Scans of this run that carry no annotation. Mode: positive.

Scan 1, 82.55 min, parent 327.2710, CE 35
strong (>30%): 252.9205 311.2238
medium (5-30%): 156.9613 183.1131 250.8888 255.1284
weak (<5%): 122.8998 136.8931 143.0192 197.2014 228.9545 249.0642 269.2021 283.1232

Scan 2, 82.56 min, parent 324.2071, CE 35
strong (>30%): 268.1720
weak (<5%): 212.0554

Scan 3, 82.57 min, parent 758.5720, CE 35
strong (>30%): 280.9495 410.9694 502.8083 658.3049 704.9756 721.8173 740.2161
medium (5-30%): 370.1567 503.7322 536.6526 672.0198 682.5005 685.6572 723.6935

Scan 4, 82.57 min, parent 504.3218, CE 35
strong (>30%): 487.2865

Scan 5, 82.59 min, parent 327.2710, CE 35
strong (>30%): 252.9493 311.1853
medium (5-30%): 174.9337 183.0044 203.1779 249.1597 250.9479 255.1824 297.1113
weak (<5%): 123.0346 132.8330 171.0348 283.1309 298.1896

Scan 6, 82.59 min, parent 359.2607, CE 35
strong (>30%): 341.2543
medium (5-30%): 265.2072 313.2679 323.2012
weak (<5%): 122.9389 199.0620 215.2370 238.9182 247.2007

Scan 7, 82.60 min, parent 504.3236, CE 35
strong (>30%): 487.2355

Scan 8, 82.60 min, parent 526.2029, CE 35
strong (>30%): 507.3754 508.4583 509.3522
medium (5-30%): 289.1910 293.2936 366.1925 368.4286 370.8266 372.3098 381.9060 451.6680 471.0239 493.2488 502.7376

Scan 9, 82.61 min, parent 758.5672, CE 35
strong (>30%): 593.4661 722.5551 740.4093
medium (5-30%): 265.0799 340.8926 342.6841 365.4460 428.9902 435.3865 502.9279 535.2456 643.5100 703.9365 704.6855

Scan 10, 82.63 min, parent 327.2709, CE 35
strong (>30%): 252.9781 311.1987
medium (5-30%): 136.9811 174.9933 176.9579 183.0429 201.0830 215.0975 229.0771 251.0059 255.2599 271.1114 297.2203
weak (<5%): 213.0569

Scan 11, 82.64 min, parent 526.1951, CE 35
strong (>30%): 295.1389 491.3560 507.1654 508.3638 509.2291
medium (5-30%): 235.2275 275.9984 285.3138 337.2413 364.8728 423.8572 433.3257 478.8696 490.5189

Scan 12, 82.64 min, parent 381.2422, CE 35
strong (>30%): 363.2870
medium (5-30%): 223.1587 319.2257 321.1371 323.1817
weak (<5%): 293.2160

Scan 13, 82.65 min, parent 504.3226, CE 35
strong (>30%): 487.2173
medium (5-30%): 486.5373
weak (<5%): 468.5074

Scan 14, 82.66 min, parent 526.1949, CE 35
strong (>30%): 262.2605 463.2985 466.0278 507.1027 508.2133 509.1926
medium (5-30%): 254.7557 321.3146 337.3960 369.1447 382.2013 427.9388 464.9890 468.4797

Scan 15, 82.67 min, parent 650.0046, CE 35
strong (>30%): 500.8882 589.4955 631.3561
medium (5-30%): 363.3641 411.2300 465.2223 497.8199 505.8069 532.3450 537.3749 548.4182 561.2471 594.5609 604.1037

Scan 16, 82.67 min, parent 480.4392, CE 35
strong (>30%): 444.4888 462.2997 463.2641
medium (5-30%): 284.1531 313.2939 321.8980 335.1528 350.2361 416.4644 420.8626 423.2433 445.2144 449.1170 452.2065

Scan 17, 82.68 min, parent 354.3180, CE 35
strong (>30%): 313.2151 331.0861 336.2672
medium (5-30%): 295.2590 337.2704

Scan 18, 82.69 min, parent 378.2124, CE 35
strong (>30%): 307.2609 360.3051 361.0312
medium (5-30%): 112.9158 181.2296 214.0916 258.8952 274.2188 288.9200 333.0580 337.1575 343.0902 347.7812 362.8571

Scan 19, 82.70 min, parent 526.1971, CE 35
strong (>30%): 420.2580 485.1014 508.0338 509.1561
medium (5-30%): 265.2623 267.8195 284.1276 324.2339 366.3536 452.3169 454.3746 465.5256 467.3671 479.9959

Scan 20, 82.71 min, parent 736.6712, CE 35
strong (>30%): 319.1432 380.1024 495.5588 509.2657 518.3915 533.4837 592.4258 632.6030 648.6290 651.2352 676.0433 693.6329 718.2310 719.0575

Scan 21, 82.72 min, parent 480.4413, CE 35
strong (>30%): 393.7278 462.1358 463.0464
medium (5-30%): 265.1333 307.1629 350.0597 366.1502 375.3046 380.3929 420.2888 421.3228 434.4947 444.9365 463.6617

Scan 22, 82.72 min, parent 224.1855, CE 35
strong (>30%): 182.8535 207.0768
medium (5-30%): 200.7700
weak (<5%): 208.0781

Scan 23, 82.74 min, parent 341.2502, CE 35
strong (>30%): 325.2295
medium (5-30%): 307.1999

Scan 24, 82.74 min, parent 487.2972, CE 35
strong (>30%): 375.1751 431.1763
weak (<5%): 469.4415

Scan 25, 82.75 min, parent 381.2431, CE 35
strong (>30%): 363.2596
medium (5-30%): 209.0759 321.0835
weak (<5%): 251.1092 265.2416 305.2991 307.0909 317.3374 323.2101

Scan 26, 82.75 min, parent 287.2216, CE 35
strong (>30%): 255.1443 269.2501
medium (5-30%): 124.9390 175.0037 225.0338 226.1354 227.2117 228.9329 240.9455 273.1737
weak (<5%): 145.1876 149.1795 198.1241 248.9915

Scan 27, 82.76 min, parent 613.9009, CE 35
strong (>30%): 251.1441 327.2896 351.0855 383.3525 407.3934 425.2950 539.1957 553.3087 568.9257 577.3248 578.4961 590.7975 595.2062 596.2682

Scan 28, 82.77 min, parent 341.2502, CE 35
strong (>30%): 323.2311
medium (5-30%): 247.1688
weak (<5%): 121.0653 135.0761 305.2780

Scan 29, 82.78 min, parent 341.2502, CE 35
strong (>30%): 325.2269
medium (5-30%): 307.3571

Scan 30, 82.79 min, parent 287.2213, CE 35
strong (>30%): 255.1643 269.0295
medium (5-30%): 96.0463 124.9845 160.8178 174.8574 187.0436 199.2476 222.9833 225.1411 227.1644 241.0043 245.0142 270.1765

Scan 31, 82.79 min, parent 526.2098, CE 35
strong (>30%): 293.3652 295.1720 354.2485 368.2923 393.2627 423.2086 437.1132 452.4214 465.3625 466.4519 477.2338 507.3664 508.2867 509.3217

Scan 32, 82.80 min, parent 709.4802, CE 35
strong (>30%): 597.5655
medium (5-30%): 691.6049
weak (<5%): 309.2797 521.1605 563.3317 577.4756 599.2124 613.8196 637.6362 663.1165 668.4716

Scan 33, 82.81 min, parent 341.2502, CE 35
strong (>30%): 323.2245
weak (<5%): 121.0381 135.1062 247.2348

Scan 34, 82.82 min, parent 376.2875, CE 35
strong (>30%): 320.2525 341.2021 359.0566
medium (5-30%): 113.0461 133.0875 181.0366 208.2579 258.9584 274.0038 276.8355 316.2104 319.1623 344.7470 358.3261

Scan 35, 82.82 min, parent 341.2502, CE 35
strong (>30%): 325.2513
weak (<5%): 307.2817

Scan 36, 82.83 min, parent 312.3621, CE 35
strong (>30%): 294.2274
medium (5-30%): 180.1972 190.9997 212.1701 224.1801 236.2214 266.1698 270.8589 276.0846 277.2401 284.0731 292.0841 295.2220 303.3646

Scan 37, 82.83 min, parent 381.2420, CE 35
strong (>30%): 363.2239
medium (5-30%): 321.2784 323.2646
weak (<5%): 193.0478 283.0277 293.1894

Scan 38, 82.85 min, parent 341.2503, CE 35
strong (>30%): 323.2833
medium (5-30%): 247.2444
weak (<5%): 121.0766 135.0421 305.1432

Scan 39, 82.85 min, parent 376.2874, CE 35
strong (>30%): 341.0938 358.2409 359.1871
medium (5-30%): 180.8811 226.1642 286.2398 307.0162 313.1148 316.3666 319.1024 320.3776 326.8130 330.3560 348.3703

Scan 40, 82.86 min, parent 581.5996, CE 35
strong (>30%): 523.1292 563.5014 564.3371
medium (5-30%): 323.2372 379.0823 395.2610 409.2462 435.4843 451.1510 463.5481 499.9878 521.3267 535.5468 562.8145

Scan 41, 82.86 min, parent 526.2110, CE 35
strong (>30%): 437.3979 507.4017 508.2651 509.2250 516.9003
medium (5-30%): 208.1323 221.1134 379.3226 380.1650 434.2717 448.9849 465.5112 467.2194 494.0818

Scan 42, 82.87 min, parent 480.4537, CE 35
strong (>30%): 420.2503 421.3433 462.2126 463.0739
medium (5-30%): 227.8112 335.1244 340.1130 343.6999 359.4151 393.3050 419.2702 422.2838 438.0057 444.0716

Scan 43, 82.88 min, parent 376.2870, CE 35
strong (>30%): 320.2617 341.1254 358.3490 359.1721
medium (5-30%): 126.8586 169.0551 229.2802 245.0200 287.9967 289.2622 296.9810 301.0809 309.1722 317.1389

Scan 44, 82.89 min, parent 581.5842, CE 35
strong (>30%): 295.2109 296.1065 409.3300 435.4593 449.5176 465.2447 479.2887 493.3276 507.1453 521.3766 523.5319 546.4142 563.1559 564.0862

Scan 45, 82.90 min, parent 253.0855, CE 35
strong (>30%): 150.9955 235.1940
medium (5-30%): 122.9612 128.9068 167.1332 193.1454 195.1742 197.0822 207.0942 209.0130 211.2161 217.2105 224.9862 238.2455

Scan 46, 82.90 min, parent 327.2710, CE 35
strong (>30%): 310.2509
medium (5-30%): 228.1682 250.2635 311.0897
weak (<5%): 213.0325 282.2502

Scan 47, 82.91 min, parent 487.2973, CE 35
strong (>30%): 375.2104 431.1548
medium (5-30%): 469.3098
weak (<5%): 209.0118

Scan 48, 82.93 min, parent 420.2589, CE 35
strong (>30%): 139.1022 219.2393 318.2108 360.0979 362.3974 384.8099 385.4674 388.8970 402.3930 403.1530
medium (5-30%): 321.7084 356.2254 375.8625 401.4366

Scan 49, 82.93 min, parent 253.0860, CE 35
strong (>30%): 150.9677 235.0989
medium (5-30%): 94.9382 122.9665 141.0843 155.0412 192.7962 195.1741 197.2197 211.2373 217.2433 225.1518 234.0974 238.0785

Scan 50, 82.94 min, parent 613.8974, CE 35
strong (>30%): 253.2181 369.3652 411.2615 421.3779 422.9525 425.2025 439.3067 482.5914 553.3704 577.3519 578.4321 595.2161 596.1630
medium (5-30%): 541.1656

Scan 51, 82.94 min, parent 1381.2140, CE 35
strong (>30%): 942.0531 1222.5349 1362.9578

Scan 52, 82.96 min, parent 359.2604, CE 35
strong (>30%): 341.1465
medium (5-30%): 251.2553 265.2881 317.1304 323.2209
weak (<5%): 133.0843 285.0403

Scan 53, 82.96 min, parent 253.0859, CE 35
strong (>30%): 150.9969 235.2009
medium (5-30%): 108.9103 119.0651 121.1396 155.0852 177.1481 195.1946 199.1281 207.1891 217.1002 224.9860 232.0256 238.0976

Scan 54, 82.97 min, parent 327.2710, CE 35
strong (>30%): 310.1957
medium (5-30%): 214.1704 311.1233
weak (<5%): 228.2072

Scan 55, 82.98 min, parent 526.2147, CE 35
strong (>30%): 437.3789 465.3425 467.3295 468.4608 490.3647 491.1651 508.2648 509.3953
medium (5-30%): 255.1269 325.1907 367.2594 385.3637 470.2432 474.9991

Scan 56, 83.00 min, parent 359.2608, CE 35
strong (>30%): 341.2084
medium (5-30%): 265.2930 323.2783
weak (<5%): 213.2063 233.0137 255.0865 285.1701 301.2748 330.9323

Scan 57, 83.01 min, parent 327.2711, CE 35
strong (>30%): 252.9550 311.1875
medium (5-30%): 137.0721 174.9126 183.0106 250.9327 255.2238 283.3464 312.0240
weak (<5%): 96.9570 187.1073 197.1834 269.2816 293.3476

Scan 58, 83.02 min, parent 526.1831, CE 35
strong (>30%): 196.9784 454.3054 464.2209 507.3907 508.4589 509.3155
medium (5-30%): 295.8301 393.4267 407.2437 461.5244 470.4733 477.3942 480.3117 490.8298

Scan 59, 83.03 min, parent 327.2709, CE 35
strong (>30%): 252.9692 311.1525
medium (5-30%): 229.1154 250.9225 255.1013 283.1250 293.0395 297.2130 312.1756
weak (<5%): 175.0549 181.0615 214.9935 239.1741 249.2994

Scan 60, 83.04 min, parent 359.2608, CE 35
strong (>30%): 341.4005
medium (5-30%): 251.1026 265.2489 310.3759 313.3615 340.7752
weak (<5%): 121.0134 151.1408 247.2249 267.1123 271.0153 285.2708 325.3973

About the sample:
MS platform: LTQ-FT (Thermo Fisher Scientific)
This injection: blank injection
Study: LC-MS analysis of parsley
